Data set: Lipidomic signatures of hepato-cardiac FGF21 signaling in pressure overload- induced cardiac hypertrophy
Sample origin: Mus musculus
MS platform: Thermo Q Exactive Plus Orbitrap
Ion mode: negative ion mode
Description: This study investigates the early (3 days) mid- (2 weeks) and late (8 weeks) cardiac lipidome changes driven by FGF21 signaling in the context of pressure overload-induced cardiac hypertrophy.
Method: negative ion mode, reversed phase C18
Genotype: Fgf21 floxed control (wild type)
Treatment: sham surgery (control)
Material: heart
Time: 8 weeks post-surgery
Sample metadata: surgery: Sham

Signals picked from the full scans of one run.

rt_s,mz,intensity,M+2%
803,381.0199,6.9e4,-
803,391.0028,6.3e4,-
803,401.0428,6.2e4,-
804,199.8502,2.8e5,-
804,830.6097,1.1e5,-
804,910.6561,9.7e4,-
804,154.9914,8.3e4,-
804,1213.7678,8.0e4,-
804,177.9075,6.2e4,-
805,804.5933,4.6e5,-
805,271.0211,7.2e4,-
805,206.9879,6.3e4,-
807,798.6032,1.9e5,-
807,912.6718,1.5e5,-
807,219.0045,7.9e4,-
807,665.0440,7.2e4,-
807,451.0395,6.9e4,-
808,197.0023,9.2e4,-
808,195.8544,8.8e4,-
808,190.8584,7.6e4,-
808,537.0175,6.8e4,-
808,295.0014,6.1e4,-
809,778.5665,4.8e5,-
809,247.8923,3.8e5,-
809,886.6559,3.7e5,-
809,217.8777,3.1e5,-
809,171.8842,2.1e5,-
809,197.8514,1.2e5,-
809,219.8748,9.9e4,-
809,332.8561,9.5e4,-
809,850.6674,7.3e4,-
809,326.1841,7.1e4,-
809,453.0185,7.0e4,-
809,533.0427,6.9e4,-
809,192.8555,6.8e4,-
809,170.8322,6.2e4,-
809,827.5991,6.2e4,-
810,822.6033,3.9e5,-
810,806.6087,2.0e5,-
810,265.0107,8.0e4,-
